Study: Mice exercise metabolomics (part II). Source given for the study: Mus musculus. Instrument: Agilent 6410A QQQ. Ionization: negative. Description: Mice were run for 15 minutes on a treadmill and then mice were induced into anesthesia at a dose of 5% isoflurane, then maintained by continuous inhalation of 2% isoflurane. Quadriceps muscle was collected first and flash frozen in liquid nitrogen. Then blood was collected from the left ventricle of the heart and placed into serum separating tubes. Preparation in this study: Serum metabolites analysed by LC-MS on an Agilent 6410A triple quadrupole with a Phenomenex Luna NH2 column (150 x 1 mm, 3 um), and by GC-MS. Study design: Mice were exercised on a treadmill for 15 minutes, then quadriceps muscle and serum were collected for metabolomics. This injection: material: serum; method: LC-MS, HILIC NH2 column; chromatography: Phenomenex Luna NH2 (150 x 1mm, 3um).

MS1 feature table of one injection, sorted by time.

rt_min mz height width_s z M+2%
33.04 314.907 1.1e3 7 - -
33.08 326.030 1.2e3 24 - -
33.08 180.992 1.0e3 14 - -
33.08 487.297 8.1e2 8 - -
33.08 214.917 7.9e2 44 - -
33.08 162.843 7.2e2 10 - -
33.09 130.996 1.2e3 63 - -
33.09 250.043 8.9e2 8 - -
33.11 339.037 1.6e3 75 - -
33.11 209.073 1.2e3 14 - -
33.13 330.978 1.0e3 7 - -
33.13 327.027 8.5e2 7 - -
33.14 312.914 1.7e3 10 - -
33.14 345.094 1.3e3 32 - -
33.14 310.909 7.2e2 21 - -
33.16 195.035 8.4e2 15 - -
33.18 316.064 9.4e2 9 - -
33.18 276.939 7.1e2 12 - -
33.19 257.931 8.3e2 14 - -
33.19 275.111 7.9e2 14 - -
33.21 326.035 9.0e2 10 - -
33.21 341.032 8.3e2 7 - -
33.23 256.238 1.5e3 41 - -
33.23 141.018 8.8e2 11 - -
33.24 256.240 1.6e3 19 - -
33.24 227.207 1.2e3 14 - -
33.26 331.113 9.2e2 7 - -
33.28 160.844 6.9e2 40 - -
33.29 250.983 8.3e2 31 - -
33.29 257.824 7.6e2 17 - -
33.33 257.927 9.6e2 84 - -
33.33 330.083 9.0e2 14 - -
33.33 330.973 7.9e2 7 - -
33.33 380.977 7.7e2 92 - -
33.33 211.937 7.7e2 7 - -
33.34 262.071 8.9e2 8 - -
33.34 196.909 8.1e2 47 - -
33.34 544.966 7.3e2 66 - -
33.36 225.082 9.3e2 33 - -
33.39 345.089 1.1e3 15 - -
33.39 136.892 8.8e2 9 - -
33.41 263.058 1.9e3 189 - -
33.41 418.076 7.1e2 7 - -
33.43 271.161 8.8e2 8 - -
33.43 276.055 7.8e2 9 - -
33.43 487.297 7.7e2 22 - -
33.43 250.047 7.2e2 6 - -
33.44 806.990 1.1e3 185 - -
33.44 327.023 1.0e3 21 - -
33.44 195.035 9.5e2 13 - -
33.44 172.833 8.2e2 11 - -
33.44 136.895 7.1e2 20 - -
33.46 314.908 1.0e3 55 - -
33.46 259.924 8.4e2 22 - -
33.46 262.065 7.3e2 7 - -
33.46 116.965 7.2e2 45 - -
33.48 235.181 1.2e3 10 - -
33.48 241.220 1.2e3 75 - -
33.48 173.961 1.1e3 63 - -
33.48 326.031 1.0e3 15 - -
33.51 280.984 8.3e2 10 - -
33.53 199.807 1.0e3 39 - -
33.53 316.068 9.1e2 17 - -
33.53 330.088 7.3e2 10 - -
33.54 272.888 1.0e3 18 - -
33.54 199.171 9.2e2 13 - -
33.54 292.896 7.1e2 17 - -
33.56 341.035 8.0e2 37 - -
33.58 286.109 7.8e2 7 - -
33.59 288.070 7.8e2 28 - -
33.63 329.098 1.1e3 11 - -
33.63 146.027 7.4e2 20 - -
33.64 312.911 1.9e3 35 1 -
33.64 487.290 8.2e2 6 - -
33.66 326.035 1.2e3 13 - -
33.66 195.041 8.7e2 4 - -
33.68 199.173 1.1e3 77 - -
33.68 180.993 1.1e3 54 - -
33.68 334.149 8.0e2 55 - -
33.68 257.926 7.7e2 5 - -
33.68 212.933 7.5e2 25 - -
33.69 1031.979 7.0e2 24 - -
33.71 235.183 9.8e2 17 - -
33.71 234.004 8.5e2 6 - -
33.71 330.975 8.4e2 16 - -
33.71 257.820 8.2e2 23 - -
33.71 331.108 7.9e2 9 - -
33.71 126.907 7.0e2 14 - -
33.73 174.958 1.1e3 52 - -
33.73 250.042 8.3e2 16 - -
33.74 418.076 8.4e2 9 - -
33.76 173.959 1.1e3 19 - -
33.76 130.995 1.1e3 18 - -
33.76 327.025 1.0e3 10 - -
33.76 250.984 8.7e2 18 - -
33.76 259.925 7.1e2 8 - -
33.78 261.134 7.7e2 8 - -
33.78 316.064 7.1e2 7 - -
33.81 329.095 1.3e3 16 - -
33.81 365.031 8.6e2 13 - -
33.81 136.892 7.5e2 10 - -
33.83 234.925 1.6e3 32 - -
33.83 195.037 8.5e2 13 - -
33.84 227.204 1.5e3 69 - -
33.84 250.047 8.7e2 19 - -
33.86 233.929 1.6e3 15 - -
33.86 199.811 8.9e2 7 - -
33.86 234.008 8.7e2 14 - -
33.86 214.920 7.1e2 7 - -
33.88 271.089 1.3e3 119 - -
33.88 130.998 9.0e2 10 - -
33.88 276.054 7.9e2 17 - -
33.88 275.113 7.8e2 4 - -
33.88 334.153 7.1e2 13 - -
33.89 115.079 1.5e3 44 - -
33.89 253.019 9.4e2 26 - -
33.89 286.107 8.1e2 37 - -
33.89 316.064 8.1e2 5 - -
33.89 230.993 7.8e2 9 - -
33.89 255.823 7.6e2 15 - -
33.91 312.913 1.8e3 13 - -
33.91 174.958 1.2e3 20 - -
33.91 192.073 8.7e2 23 - -
33.91 330.980 8.2e2 15 - -
33.91 262.068 7.8e2 28 - -
33.91 372.139 7.2e2 11 - -
33.94 233.000 1.1e3 7 - -
33.96 141.020 9.2e2 42 - -
33.96 225.083 9.1e2 24 - -
33.96 195.042 7.2e2 8 - -
33.98 487.297 9.3e2 37 - -
33.99 331.108 8.9e2 9 - -
33.99 292.895 8.0e2 10 - -
34.01 121.032 1.1e3 26 - -
34.01 280.989 8.6e2 18 - -
34.01 160.845 8.5e2 30 - -
34.03 263.061 1.7e3 16 - -
34.03 365.034 8.3e2 19 - -
34.04 211.067 9.3e2 62 - -
34.04 316.067 8.6e2 8 - -
34.04 214.916 8.3e2 29 - -
34.04 341.033 8.2e2 16 - -
34.04 257.928 7.8e2 20 - -
34.06 364.891 9.4e2 37 - -
34.08 331.100 8.1e2 10 - -
34.08 341.039 7.6e2 14 - -
34.09 234.004 7.9e2 20 - -
34.13 274.054 1.8e3 70 - -
34.13 232.998 1.1e3 36 - -
34.16 263.056 1.9e3 17 - -
34.16 271.087 1.1e3 13 - -
34.16 250.043 9.4e2 21 - -
34.16 649.076 8.4e2 103 - -
34.16 284.268 7.8e2 16 - -
34.16 880.016 7.2e2 20 - -
34.16 135.974 7.1e2 20 - -
34.18 195.036 8.4e2 13 - -
34.18 288.071 8.2e2 23 - -
34.18 356.999 7.5e2 29 - -
34.19 234.926 1.7e3 31 - -
34.19 644.957 7.2e2 45 - -
34.21 129.096 8.8e2 12 - -
34.21 341.039 7.8e2 9 - -
34.26 233.043 7.3e2 10 - -
34.28 275.109 9.8e2 24 - -
34.28 196.905 8.7e2 52 - -
34.33 136.895 9.1e2 40 - -
34.33 316.064 8.8e2 20 - -
34.33 330.981 8.3e2 16 - -
34.33 198.958 7.0e2 12 - -
34.38 262.065 7.7e2 10 - -
34.39 180.992 9.8e2 17 - -
34.41 291.104 7.0e2 10 - -
34.43 272.884 1.1e3 9 - -
34.43 174.958 1.0e3 35 - -
34.43 234.004 7.6e2 23 - -
34.44 162.841 7.9e2 54 - -
34.46 255.826 1.0e3 22 - -
34.46 185.156 8.4e2 106 - -
34.48 250.045 9.0e2 16 - -
34.48 281.249 7.2e2 6 - -
34.49 263.060 1.6e3 17 - -
34.49 286.105 7.9e2 5 - -
34.51 314.907 9.9e2 13 - -
34.51 257.928 8.8e2 43 - -
34.51 262.063 7.5e2 9 - -
34.53 284.271 9.8e2 39 - -
34.53 275.110 7.7e2 9 - -
34.56 209.068 1.5e3 10 - -
34.56 316.063 7.3e2 10 - -
34.58 314.911 1.0e3 18 - -
34.58 261.132 9.0e2 37 - -
34.58 212.932 7.6e2 29 - -
34.58 330.089 7.6e2 8 - -
34.59 197.810 1.7e3 48 - -
34.61 250.042 7.7e2 25 - -
34.64 197.808 1.6e3 13 - -
34.68 292.895 7.4e2 22 - -
34.69 256.239 1.6e3 66 - -
34.69 271.161 8.5e2 9 - -
34.69 334.147 7.0e2 34 - -
34.71 341.036 8.8e2 35 - -
34.71 286.108 8.4e2 13 - -
34.71 365.033 6.9e2 24 - -
34.73 253.023 7.3e2 7 - -
34.74 331.103 8.3e2 21 - -
34.78 418.074 7.4e2 12 - -
34.79 180.991 1.0e3 8 - -
34.84 143.108 1.7e3 7 - -
34.86 255.822 7.2e2 8 - -
34.86 196.905 7.1e2 24 - -
34.89 257.925 8.2e2 8 - -
